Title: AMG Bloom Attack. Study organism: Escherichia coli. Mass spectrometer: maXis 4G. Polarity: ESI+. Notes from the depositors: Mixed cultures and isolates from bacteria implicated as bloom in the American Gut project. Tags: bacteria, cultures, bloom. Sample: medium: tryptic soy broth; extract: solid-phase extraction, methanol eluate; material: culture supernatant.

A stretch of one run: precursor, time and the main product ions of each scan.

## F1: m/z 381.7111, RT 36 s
84.0442 <4>
84.0805 <5>
91.0537 <5>
110.0709 <4>
119.0486 <5>
129.1019 <19>
136.0752 <100>
137.0787 <7>
147.0435 <7>
156.0769 <5>
181.0973 <15>
215.1394 <20>
239.1499 <10>
240.1342 <8>
257.1611 <4>
291.1760 <4>
292.1296 <6>
343.2348 <5>
364.6849 <4>
373.1984 <4>
380.1924 <9>
381.7106 <6>

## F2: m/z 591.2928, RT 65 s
84.0831 <3>
110.0706 <18>
129.1024 <7>
178.1331 <13>
185.0935 <5>
223.1542 <13>
235.0909 <5>
239.1544 <3>
240.1323 <5>
244.1286 <9>
251.1503 <11>
332.1456 <34>
333.1477 <4>
361.1998 <5>
424.7206 <6>
425.2219 <3>
425.7169 <3>
474.2525 <6>
517.7686 <4>
582.2850 <6>
582.7906 <5>
591.2939 <100>

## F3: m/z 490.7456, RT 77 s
84.0814 <3>
86.0973 <2>
110.0703 <11>
116.0704 <13>
120.0815 <4>
129.1016 <8>
156.0804 <3>
176.1198 <3>
217.1323 <5>
226.1174 <2>
229.1548 <6>
244.1297 <9>
245.1292 <6>
246.1288 <2>
247.1106 <2>
261.1224 <8>
303.1561 <3>
341.1828 <6>
360.6885 <100>
361.1894 <37>
361.6903 <8>
488.2534 <6>

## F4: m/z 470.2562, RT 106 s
86.0963 <7>
104.0510 <5>
123.0893 <4>
129.1040 <5>
130.0496 <7>
147.0780 <9>
151.0866 <7>
153.1375 <12>
171.0947 <5>
181.0978 <11>
181.1346 <30>
182.1341 <6>
199.0890 <15>
209.1260 <10>
227.0830 <12>
229.1001 <16>
229.1557 <4>
243.1356 <6>
244.1302 <100>
245.1310 <18>
452.2530 <7>
468.2851 <4>

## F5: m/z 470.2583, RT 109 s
84.0817 <3>
86.0973 <5>
110.0689 <4>
120.0770 <3>
123.0917 <4>
130.0511 <3>
147.0769 <9>
151.0860 <5>
153.1384 <6>
163.1230 <3>
181.0960 <8>
181.1326 <21>
182.1393 <2>
197.1340 <2>
199.0891 <8>
209.1298 <11>
227.0837 <12>
229.0994 <11>
244.1292 <100>
245.1317 <12>
249.1010 <3>
452.2505 <8>

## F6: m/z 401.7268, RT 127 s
84.0450 <5>
84.0803 <37>
101.1073 <4>
129.1020 <20>
130.0498 <15>
136.0753 <26>
147.0766 <33>
155.1172 <7>
181.1340 <9>
182.1313 <4>
183.1480 <5>
227.1036 <19>
233.1290 <7>
244.1290 <100>
245.1317 <11>
261.1225 <10>
281.1983 <9>
282.1815 <4>
299.2077 <27>
300.2095 <4>
338.8490 <5>
396.2627 <11>

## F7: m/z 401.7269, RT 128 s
84.0806 <42>
115.0858 <5>
129.1019 <19>
130.0497 <16>
136.0759 <23>
147.0762 <35>
155.1172 <7>
181.1337 <10>
183.1481 <6>
200.1396 <6>
227.1030 <17>
233.1289 <7>
244.1293 <100>
245.1323 <10>
247.1450 <5>
261.1245 <8>
271.2142 <4>
281.1978 <9>
282.1822 <5>
299.2082 <25>
338.8480 <9>
396.2617 <14>

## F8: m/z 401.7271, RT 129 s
84.0443 <4>
84.0804 <40>
115.0861 <4>
129.1017 <18>
130.0499 <12>
136.0756 <24>
147.0763 <29>
155.1174 <6>
181.1341 <9>
182.1310 <4>
183.1496 <5>
200.1394 <5>
227.1030 <14>
233.1286 <8>
244.1299 <100>
245.1326 <11>
247.1453 <4>
261.1235 <9>
281.1986 <8>
299.2076 <24>
338.8488 <9>
396.2611 <11>

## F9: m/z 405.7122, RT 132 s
84.0805 <5>
86.0965 <3>
91.0541 <7>
101.0713 <3>
119.0491 <8>
120.0809 <6>
129.1018 <13>
130.0497 <6>
136.0759 <100>
137.0794 <9>
147.0444 <11>
147.0764 <12>
181.0978 <13>
227.1040 <4>
239.1510 <3>
244.1301 <46>
245.1332 <7>
292.1313 <6>
388.6877 <5>
391.1986 <9>
397.2000 <4>
405.7104 <6>

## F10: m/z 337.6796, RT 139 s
84.0439 <6>
101.0708 <2>
115.0862 <2>
116.0707 <2>
130.0495 <15>
136.0751 <12>
143.1177 <68>
144.1209 <6>
147.0760 <19>
171.1128 <16>
198.1241 <2>
202.1203 <2>
227.1031 <11>
233.1294 <20>
234.1309 <3>
244.1298 <100>
245.1330 <12>
246.1366 <1>
261.1232 <13>
262.1269 <2>
268.1672 <4>
330.1829 <2>

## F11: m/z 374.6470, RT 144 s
84.0348 <11>
84.0709 <9>
102.0435 <9>
104.0411 <10>
120.0670 <10>
122.0461 <5>
129.0875 <8>
130.0717 <10>
140.0547 <5>
147.0964 <16>
167.0629 <68>
168.0646 <6>
185.0717 <32>
215.0613 <10>
217.1097 <18>
226.1303 <9>
233.0701 <38>
234.0726 <4>
243.0539 <4>
244.1385 <100>
245.1210 <12>
245.1370 <12>

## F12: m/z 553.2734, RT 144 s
84.0723 <1>
86.0859 <6>
98.0493 <2>
120.0680 <6>
130.0340 <6>
136.0604 <9>
147.0601 <16>
169.1148 <4>
183.1286 <12>
197.1049 <2>
211.1207 <12>
227.0766 <5>
244.1020 <100>
245.0870 <44>
246.0918 <4>
283.1126 <4>
310.1780 <7>
343.1588 <7>
407.2208 <2>
408.1284 <2>
440.2012 <4>
553.2729 <78>

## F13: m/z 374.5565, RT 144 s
84.0146 <8>
84.0509 <8>
102.0184 <8>
104.0155 <8>
120.0384 <6>
129.0566 <7>
130.0402 <6>
147.0607 <12>
167.0224 <61>
168.0255 <6>
185.0272 <31>
186.0292 <3>
215.0091 <11>
217.0568 <17>
226.0752 <9>
233.0135 <39>
234.0157 <4>
242.9941 <4>
244.0795 <100>
245.0610 <13>
260.9984 <4>
340.0135 <4>

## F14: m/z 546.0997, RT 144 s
86.0656 <2>
116.0295 <18>
136.0273 <24>
143.0673 <12>
171.0523 <6>
215.0630 <3>
227.0222 <3>
233.0462 <47>
234.0492 <7>
261.0316 <79>
262.0343 <11>
268.0706 <14>
269.0721 <2>
279.0356 <11>
326.0569 <2>
376.0544 <100>
377.0573 <19>
378.0608 <2>
403.0908 <5>
431.0752 <6>
463.0908 <2>
546.1019 <4>

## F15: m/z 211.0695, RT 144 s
86.0659 <10>
87.0685 <1>
98.0260 <3>
114.0504 <3>
138.0787 <6>
153.0119 <1>
154.0192 <11>
155.0256 <1>
155.0985 <3>
156.1019 <1>
183.0850 <9>
184.0854 <1>
194.0493 <1>
211.0697 <100>

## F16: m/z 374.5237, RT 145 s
84.0071 <7>
84.0436 <8>
102.0102 <8>
104.0068 <9>
116.0194 <6>
120.0281 <7>
129.0446 <7>
130.0286 <6>
147.0475 <12>
167.0079 <64>
168.0108 <6>
185.0108 <29>
186.0137 <3>
214.9906 <11>
217.0382 <18>
226.0564 <9>
232.9928 <42>
233.9964 <4>
242.9738 <5>
244.0586 <100>
245.0409 <14>
260.9751 <4>

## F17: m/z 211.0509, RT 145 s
86.0584 <13>
87.0604 <1>
98.0169 <5>
99.0175 <1>
114.0399 <4>
127.0295 <1>
138.0671 <5>
152.9980 <1>
154.0055 <11>
155.0096 <2>
155.0853 <4>
183.0684 <9>
184.0673 <1>
194.0333 <1>
195.0059 <5>
211.0514 <100>

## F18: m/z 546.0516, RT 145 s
86.0587 <6>
116.0191 <10>
136.0154 <35>
143.0545 <7>
171.0358 <4>
183.0687 <14>
211.0510 <17>
215.0442 <10>
233.0257 <27>
234.0298 <4>
235.0402 <8>
261.0082 <50>
262.0118 <6>
263.0240 <6>
268.0479 <10>
279.0100 <7>
286.0504 <100>
287.0532 <13>
376.0220 <57>
377.0230 <12>
385.0755 <3>
427.0672 <4>

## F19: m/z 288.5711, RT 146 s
83.0288 <4>
86.0644 <24>
87.0672 <1>
93.0097 <3>
95.0251 <2>
110.0298 <100>
111.0315 <5>
116.0269 <67>
117.0300 <4>
138.0143 <4>
161.0492 <4>
178.0667 <21>
179.0699 <2>
181.0405 <2>
183.0812 <3>
206.0529 <3>
211.0661 <1>
223.0724 <35>
224.0739 <4>
251.0563 <40>
252.0589 <7>
253.0599 <1>

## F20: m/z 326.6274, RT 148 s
84.0244 <8>
86.0755 <35>
115.0589 <4>
128.0744 <3>
130.0185 <15>
147.0415 <24>
169.0933 <23>
183.1067 <3>
185.1205 <41>
186.1241 <6>
191.1013 <4>
197.0815 <16>
198.0794 <3>
211.0932 <4>
213.1092 <18>
214.1119 <2>
227.0480 <15>
228.0528 <3>
244.0711 <100>
245.0741 <12>
310.1386 <14>
311.1396 <3>

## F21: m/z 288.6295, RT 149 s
83.0458 <4>
86.0813 <23>
87.0848 <1>
93.0286 <3>
95.0434 <3>
110.0521 <100>
111.0545 <6>
116.0505 <67>
117.0531 <5>
138.0425 <4>
155.0653 <1>
161.0812 <4>
178.1036 <24>
179.1069 <3>
181.0769 <2>
183.1186 <2>
206.0938 <3>
211.1085 <2>
223.1176 <35>
224.1208 <5>
251.1077 <40>
252.1105 <6>

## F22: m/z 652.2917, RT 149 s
86.0811 <3>
130.0273 <5>
147.0509 <15>
169.1047 <14>
185.1332 <10>
197.0948 <10>
211.1081 <2>
213.1234 <11>
214.1276 <1>
227.0639 <4>
229.1161 <2>
244.0876 <100>
245.0889 <12>
310.1600 <11>
311.1640 <2>
381.2217 <5>
409.2121 <18>
410.2148 <4>
427.1838 <3>
440.1756 <38>
441.1786 <9>
652.2923 <19>

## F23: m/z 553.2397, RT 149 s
86.0821 <5>
125.0492 <4>
167.0529 <8>
183.1178 <7>
184.0765 <6>
195.0436 <5>
211.1078 <9>
212.0670 <14>
229.1153 <37>
230.0745 <14>
230.1185 <4>
239.0983 <5>
267.0901 <3>
308.1077 <3>
309.0930 <11>
325.1328 <18>
326.1204 <5>
343.1399 <9>
440.1751 <18>
441.1781 <3>
536.2181 <4>
553.2407 <100>

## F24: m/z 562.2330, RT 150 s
86.0869 <2>
104.0417 <13>
112.0635 <1>
130.0723 <9>
136.0605 <2>
141.0506 <3>
157.0814 <4>
167.0642 <2>
175.0900 <9>
183.1306 <2>
185.0723 <11>
203.0819 <7>
229.1312 <100>
230.0918 <2>
230.1342 <13>
244.1009 <1>
245.0879 <1>
316.1002 <10>
334.1078 <2>
360.1589 <15>
361.1639 <2>
562.2328 <4>

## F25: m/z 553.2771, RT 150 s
86.0871 <8>
87.0458 <3>
125.0574 <5>
167.0646 <11>
183.1310 <8>
184.0896 <7>
195.0571 <6>
211.1220 <10>
212.0808 <12>
229.1307 <39>
230.0893 <18>
230.1334 <5>
239.1138 <7>
244.1049 <4>
245.0893 <5>
309.1148 <12>
325.1541 <17>
326.1420 <5>
343.1625 <10>
440.2064 <16>
441.2073 <5>
553.2770 <100>

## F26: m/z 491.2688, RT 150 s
119.0444 <2>
120.0759 <2>
136.0705 <25>
137.0737 <2>
183.1424 <1>
229.1467 <100>
230.1496 <11>
235.1356 <10>
236.1397 <1>
245.1192 <1>
263.1297 <5>
344.1707 <3>

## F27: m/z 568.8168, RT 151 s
84.0772 <4>
86.0930 <5>
115.0820 <4>
129.0972 <8>
133.0556 <4>
183.1426 <2>
197.1215 <3>
198.1164 <7>
213.0794 <7>
214.1477 <2>
226.1104 <22>
227.1138 <3>
228.1625 <2>
230.1054 <100>
231.1080 <11>
242.1404 <1>
243.1298 <1>
329.1705 <3>
339.1909 <8>
340.1932 <1>
468.2293 <5>
469.2303 <1>

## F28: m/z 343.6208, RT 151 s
86.0753 <7>
112.0597 <24>
113.0437 <4>
120.0516 <11>
127.0555 <19>
142.0633 <33>
154.0604 <5>
155.0438 <13>
156.0577 <19>
157.0711 <8>
169.0677 <30>
183.1060 <5>
186.0903 <23>
197.0560 <12>
214.0792 <50>
215.0811 <5>
216.0824 <5>
217.0824 <8>
229.1000 <100>
230.1026 <12>
243.0763 <6>
311.1086 <12>

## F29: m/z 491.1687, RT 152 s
119.0209 <2>
120.0522 <5>
136.0428 <23>
137.0468 <2>
154.0361 <1>
183.0682 <1>
183.1058 <1>
199.0597 <2>
217.0815 <3>
227.0483 <2>
229.1002 <100>
230.1028 <10>
231.1069 <1>
235.0884 <10>
236.0899 <1>
245.0703 <12>
246.0728 <2>
263.0762 <6>
344.1001 <5>
374.0823 <2>

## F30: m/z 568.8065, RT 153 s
84.0762 <3>
86.0914 <9>
115.0793 <4>
129.0949 <9>
133.0532 <3>
183.1395 <3>
197.1172 <4>
198.1128 <8>
213.0763 <9>
214.1437 <3>
215.1261 <2>
226.1061 <24>
227.1056 <3>
228.1596 <3>
229.1430 <2>
230.1011 <100>
231.1023 <11>
243.1208 <2>
329.1625 <4>
339.1847 <8>
340.1827 <3>
468.2204 <5>
